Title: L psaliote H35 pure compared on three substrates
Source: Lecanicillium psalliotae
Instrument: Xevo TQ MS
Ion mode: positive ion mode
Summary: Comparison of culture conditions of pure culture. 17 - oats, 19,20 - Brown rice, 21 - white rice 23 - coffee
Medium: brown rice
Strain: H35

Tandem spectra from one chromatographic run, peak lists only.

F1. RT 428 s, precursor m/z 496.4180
<peaks>
89.0599, 100
90.0629, 9
100.0773, 2
117.0872, 3
133.0870, 74
142.9707, 3
155.0707, 2
161.1170, 2
175.0947, 3
177.1142, 32
195.1397, 4
199.1323, 5
221.1383, 3
239.1451, 4
283.1632, 15
283.1782, 65
283.2631, 8
283.3077, 3
284.1801, 17
297.1508, 4
313.0229, 4
325.2570, 2
329.1888, 3
355.2326, 2
381.2876, 4
411.2564, 3
412.0749, 3
430.2294, 3
443.3657, 2
464.3647, 2
477.3421, 5
478.3252, 3
478.3524, 3
479.3223, 3
479.3467, 6
480.3419, 8
</peaks>

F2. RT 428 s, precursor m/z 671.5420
<peaks>
133.0859, 3
200.0347, 3
248.0889, 2
335.1324, 5
335.2074, 6
335.2238, 12
337.2762, 3
346.3028, 3
377.2525, 3
391.2421, 8
431.2814, 4
445.2862, 4
501.3582, 3
502.3604, 3
502.3796, 2
527.5435, 2
531.3474, 6
531.3732, 6
542.3947, 3
553.3940, 3
555.4103, 5
556.3911, 6
569.3725, 5
574.4263, 2
583.3989, 100
584.3985, 41
585.3980, 9
612.4280, 3
613.4861, 3
644.5924, 4
653.4681, 21
654.4611, 10
654.4940, 10
</peaks>

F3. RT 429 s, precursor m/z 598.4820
<peaks>
319.2247, 100
320.2269, 22
</peaks>

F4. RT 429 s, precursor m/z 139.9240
<peaks>
100.9557, 100
128.0587, 83
</peaks>

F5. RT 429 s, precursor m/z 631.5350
<peaks>
107.0883, 24
145.0285, 30
163.0468, 23
164.0476, 32
165.1184, 39
170.9952, 94
171.1014, 25
172.9896, 28
229.0402, 24
255.2089, 31
263.2425, 28
269.0699, 43
277.2147, 36
290.2191, 37
291.0943, 25
296.2325, 58
297.0876, 68
301.1364, 35
332.1912, 35
335.1572, 24
335.2208, 53
337.2413, 25
337.2691, 35
347.2623, 55
351.2129, 24
351.2404, 35
353.1362, 63
353.1661, 100
353.2588, 24
354.2381, 33
355.1483, 64
356.1550, 30
515.3655, 26
600.4763, 27
613.4784, 89
615.4512, 43
</peaks>

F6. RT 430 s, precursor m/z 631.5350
<peaks>
123.0838, 15
145.0275, 17
156.9820, 14
163.0404, 11
170.9907, 14
172.9892, 33
173.0115, 13
175.1479, 17
177.0508, 11
179.1200, 11
185.0110, 36
199.0307, 25
209.0101, 14
213.0444, 12
215.0414, 15
259.2072, 24
295.2204, 13
308.1659, 17
313.0974, 15
319.2217, 14
335.1477, 16
335.2193, 34
336.1461, 28
337.1469, 14
338.2344, 12
353.1666, 100
353.2635, 37
355.1558, 58
355.2625, 13
356.1591, 22
518.3977, 15
557.4537, 30
613.4617, 19
613.4839, 21
613.5070, 17
614.4724, 13
</peaks>

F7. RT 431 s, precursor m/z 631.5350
<peaks>
93.0693, 11
120.0850, 14
124.9938, 9
135.0509, 10
138.1335, 9
149.1385, 9
156.9747, 9
163.0395, 8
170.9970, 16
173.9879, 10
177.0537, 21
185.0122, 12
185.0290, 19
199.0286, 11
213.0408, 15
257.0698, 14
277.2137, 11
278.1754, 9
299.0969, 10
335.1281, 10
335.2366, 14
337.2725, 8
345.3122, 10
349.2298, 14
353.1405, 11
353.1639, 46
353.2653, 100
354.2678, 32
355.1548, 22
371.2716, 11
451.1233, 11
558.4539, 17
559.5225, 10
613.4608, 13
613.4899, 24
615.5085, 29
</peaks>

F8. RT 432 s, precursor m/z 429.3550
<peaks>
95.0840, 6
133.1017, 5
143.0913, 5
145.1030, 10
147.1186, 5
157.0960, 9
159.1173, 6
161.0997, 6
163.1165, 5
171.1217, 5
173.1346, 13
175.1115, 6
199.1486, 6
201.1180, 8
203.1442, 6
211.1480, 11
229.1556, 8
231.2057, 7
271.2057, 9
285.2239, 14
313.2950, 8
327.2701, 5
329.3118, 5
333.3115, 9
341.3203, 5
369.4074, 5
393.3450, 38
393.3611, 8
394.3604, 10
411.3599, 100
412.3505, 5
412.3696, 28
</peaks>

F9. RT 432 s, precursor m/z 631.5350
<peaks>
163.0426, 7
170.9937, 8
177.0576, 8
277.2208, 10
319.2344, 7
321.2056, 6
335.2157, 10
337.2826, 11
351.2390, 8
353.1605, 15
353.2660, 100
354.2662, 25
583.0764, 10
613.4775, 12
</peaks>

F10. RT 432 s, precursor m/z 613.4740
<peaks>
107.0803, 32
119.0886, 27
120.8719, 38
133.0977, 20
201.1697, 22
248.9159, 21
277.2092, 29
307.1819, 59
335.2132, 34
335.2509, 18
337.2374, 35
337.2733, 17
337.2885, 22
365.2590, 19
400.3050, 19
521.4354, 39
543.3568, 20
579.4205, 19
595.4124, 94
595.4417, 100
596.4396, 50
597.4539, 36
597.4759, 31
</peaks>

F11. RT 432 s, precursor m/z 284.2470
<peaks>
97.0678, 44
98.9558, 27
108.0926, 22
110.1114, 27
139.1151, 39
144.1323, 23
149.1324, 100
151.1097, 33
155.0948, 42
172.1718, 36
181.1708, 36
199.1465, 67
201.0151, 23
203.1402, 62
227.1826, 47
229.1606, 27
241.1624, 50
243.2506, 30
247.1133, 41
256.2039, 34
269.1951, 44
</peaks>

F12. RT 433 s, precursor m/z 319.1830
<peaks>
167.1497, 2
203.0308, 2
203.1453, 4
227.1822, 2
232.1052, 3
261.1281, 5
269.1428, 4
272.1668, 3
279.0812, 2
279.0990, 4
279.2828, 5
281.0376, 3
281.0503, 12
282.2238, 5
282.2789, 100
300.1418, 2
303.1393, 3
</peaks>

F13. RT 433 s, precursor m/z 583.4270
<peaks>
249.1063, 58
250.1169, 31
273.2041, 35
303.1406, 39
303.1570, 71
306.1451, 34
445.3056, 77
461.0953, 100
543.3804, 34
</peaks>

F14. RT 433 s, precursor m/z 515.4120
<peaks>
134.0656, 14
177.0624, 16
210.1482, 12
261.1007, 13
262.2596, 12
277.1788, 12
306.2083, 14
309.0890, 17
315.1839, 13
356.2611, 12
361.2584, 13
375.2820, 13
377.2685, 61
414.3368, 17
416.3808, 32
418.3296, 14
439.3147, 14
441.8068, 13
442.3365, 87
457.2825, 14
473.3000, 24
475.2932, 100
475.3375, 22
476.3275, 28
477.2880, 29
477.3374, 69
478.3049, 43
478.3312, 12
484.3447, 22
497.3488, 24
</peaks>

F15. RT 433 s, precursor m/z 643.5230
<peaks>
177.0569, 51
209.1357, 8
259.2064, 8
319.1896, 8
319.2228, 14
321.2239, 9
323.2277, 10
335.2213, 13
344.2502, 100
345.2495, 11
345.2654, 13
349.1877, 8
362.2612, 27
389.2271, 8
443.2441, 10
458.3333, 13
473.3090, 21
491.3710, 14
492.3402, 12
516.4059, 29
532.3757, 11
562.3942, 11
603.4302, 8
605.3854, 21
613.4368, 8
627.4664, 11
628.4664, 46
</peaks>

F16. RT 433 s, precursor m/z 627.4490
<peaks>
291.1940, 37
333.2066, 28
335.2214, 34
349.1980, 21
349.2362, 58
351.2243, 30
353.2606, 100
353.2767, 59
398.0877, 40
457.3648, 21
489.3472, 28
542.1909, 26
594.4196, 48
609.3942, 36
612.3472, 21
</peaks>

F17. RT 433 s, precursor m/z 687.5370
<peaks>
301.1822, 6
309.2145, 7
322.1719, 11
335.2350, 18
349.2331, 17
350.2227, 6
351.2159, 7
353.2220, 8
406.2563, 13
447.2628, 17
487.3335, 7
505.3480, 59
506.3531, 16
545.3655, 7
559.3801, 36
559.4070, 35
560.4014, 8
597.3235, 14
599.3569, 6
601.3995, 10
629.3383, 59
629.4139, 6
630.3550, 23
639.4911, 100
640.4202, 7
640.4490, 7
640.5003, 52
643.3997, 6
645.3634, 44
646.3548, 9
646.3828, 20
669.4473, 9
671.4755, 15
685.4843, 46
685.5297, 7
685.8542, 6
</peaks>

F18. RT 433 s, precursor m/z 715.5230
<peaks>
189.1171, 36
373.1027, 34
381.2632, 50
461.2474, 32
531.3530, 100
532.3549, 24
536.5040, 30
603.3765, 31
656.3708, 30
673.4122, 21
675.3728, 65
</peaks>

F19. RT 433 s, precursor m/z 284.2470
<peaks>
93.0733, 16
95.0848, 31
130.0797, 19
132.0927, 18
133.0679, 18
143.0907, 16
163.1091, 32
165.0851, 18
166.9688, 25
171.1218, 26
173.0920, 29
181.0935, 23
186.1357, 43
199.1519, 35
201.1647, 25
203.1109, 32
205.1188, 34
208.1336, 57
219.1105, 19
229.1663, 51
240.2237, 17
241.0464, 27
241.1211, 31
242.2918, 100
243.1346, 22
251.1924, 17
257.1093, 42
265.1537, 25
</peaks>

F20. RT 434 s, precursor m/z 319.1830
<peaks>
123.0812, 4
133.0553, 4
137.0835, 3
174.0550, 4
183.0267, 7
213.1718, 4
217.1241, 6
238.1758, 10
261.1321, 5
261.2266, 4
264.1176, 7
265.2056, 3
273.2343, 5
279.0946, 4
279.2688, 5
281.1628, 7
282.2684, 69
282.2826, 100
282.3263, 4
295.2480, 3
303.0824, 3
305.1913, 3
319.1783, 3
</peaks>

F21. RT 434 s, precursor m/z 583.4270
<peaks>
247.1308, 28
285.2366, 27
303.1591, 33
304.1555, 31
305.1435, 37
461.0963, 70
463.4849, 28
489.3453, 100
523.4282, 45
541.3589, 90
542.3715, 31
567.3270, 32
581.3989, 33
</peaks>

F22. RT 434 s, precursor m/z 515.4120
<peaks>
262.2581, 24
283.2670, 19
303.1196, 59
315.1600, 84
317.1644, 25
342.1511, 17
359.3286, 19
363.1756, 28
366.3140, 29
401.2804, 23
434.0916, 18
438.2935, 17
442.2962, 29
457.2994, 19
457.3718, 21
473.3556, 55
474.3023, 40
474.3402, 30
475.2941, 50
475.3164, 30
476.2796, 24
476.3291, 81
476.3570, 40
477.2991, 100
477.3271, 53
477.3606, 26
489.1783, 25
497.3434, 30
499.2633, 17
507.2484, 18
</peaks>

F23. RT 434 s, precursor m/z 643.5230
<peaks>
121.0996, 42
199.0925, 22
234.0691, 48
273.1878, 18
291.1905, 21
293.2166, 33
321.2458, 49
324.2577, 31
333.2057, 50
333.2390, 24
337.2823, 39
344.2453, 53
344.2590, 100
345.2503, 26
345.2666, 34
349.1913, 21
360.2933, 21
362.2454, 24
362.2773, 36
363.2572, 34
391.2401, 31
455.3314, 34
521.6669, 46
562.3952, 21
569.3691, 22
594.7811, 20
595.3806, 34
625.4631, 28
627.4654, 32
</peaks>

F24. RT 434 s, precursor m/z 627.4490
<peaks>
188.0691, 22
195.0985, 15
248.1328, 10
307.1487, 7
318.2351, 9
319.2237, 21
333.2032, 24
335.2159, 28
337.2372, 7
349.2358, 73
349.4243, 14
351.2147, 11
353.2658, 100
355.2131, 14
453.3239, 10
472.7767, 14
475.3560, 20
489.3525, 7
499.3560, 7
567.4831, 8
587.3262, 8
594.4251, 14
609.4227, 15
</peaks>

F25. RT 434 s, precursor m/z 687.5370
<peaks>
105.0739, 11
308.2955, 7
349.2315, 6
350.2427, 7
351.1891, 4
351.2430, 5
353.2212, 9
353.2509, 5
393.2527, 7
407.2712, 8
433.3023, 5
489.3478, 5
490.3451, 5
505.3508, 31
506.3391, 4
515.3648, 6
541.3970, 5
559.3951, 48
560.3906, 17
560.4182, 12
601.3954, 16
629.3347, 39
629.3635, 16
630.3317, 7
639.4908, 100
639.7158, 4
640.5051, 18
641.5082, 4
645.3746, 16
646.3710, 7
648.3065, 4
653.4531, 4
669.4542, 6
671.4764, 19
672.4924, 6
687.5392, 15
</peaks>

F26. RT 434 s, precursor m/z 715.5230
<peaks>
205.0132, 22
223.2232, 18
264.2533, 19
328.1471, 19
375.1805, 34
381.2500, 18
382.2600, 22
393.1023, 49
432.1983, 19
435.1933, 21
437.2808, 18
481.8188, 28
513.2100, 18
529.3599, 44
531.3052, 24
531.3607, 100
532.3659, 88
617.4052, 69
639.3853, 26
643.4898, 45
655.3436, 43
655.3719, 29
655.4749, 32
656.3817, 40
675.3951, 61
676.3726, 32
677.3936, 19
684.3887, 45
710.7535, 83
</peaks>

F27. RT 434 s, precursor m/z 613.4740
<peaks>
105.0716, 13
107.0416, 42
161.1360, 12
241.2032, 17
253.2564, 32
315.2266, 18
319.2247, 21
335.2249, 30
335.2370, 12
343.0472, 19
449.2997, 13
459.3810, 13
463.4084, 12
473.2986, 16
473.3307, 45
474.3238, 29
513.3947, 16
517.3543, 20
543.3684, 17
594.4168, 26
595.4401, 69
596.4279, 24
596.4719, 16
596.5856, 16
597.4221, 47
597.4526, 100
597.4937, 15
598.4373, 28
598.4631, 30
598.6517, 16
</peaks>

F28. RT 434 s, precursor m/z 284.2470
<peaks>
95.0852, 29
95.0949, 36
111.0816, 36
123.1196, 32
146.0989, 33
151.0715, 50
159.0866, 20
163.1426, 20
168.8726, 45
171.1085, 36
186.1357, 23
197.1279, 28
201.1374, 100
201.1662, 28
203.1275, 53
210.9688, 20
242.2792, 59
246.0755, 94
248.2474, 39
267.1399, 23
269.1536, 48
</peaks>

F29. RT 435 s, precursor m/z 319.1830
<peaks>
81.0677, 2
150.1344, 5
195.0937, 4
195.1741, 8
197.0731, 3
199.1341, 2
223.1651, 2
224.2133, 4
261.1255, 9
277.1616, 2
278.1422, 5
279.0966, 4
279.2574, 3
280.0905, 9
281.0492, 2
282.2805, 100
282.3277, 3
303.1389, 15
319.1866, 2
</peaks>

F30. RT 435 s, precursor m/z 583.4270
<peaks>
95.0914, 23
159.0824, 27
184.1703, 51
246.1441, 39
247.1250, 38
259.0596, 25
268.2766, 27
271.2364, 32
300.2896, 45
303.1554, 37
306.1928, 34
377.2282, 51
461.0896, 77
463.0901, 75
496.2527, 21
541.3212, 20
541.3732, 100
542.2548, 21
543.2632, 20
543.3949, 25
544.3799, 20
554.3729, 30
564.3754, 20
564.5230, 25
565.3284, 29
568.1763, 35
</peaks>
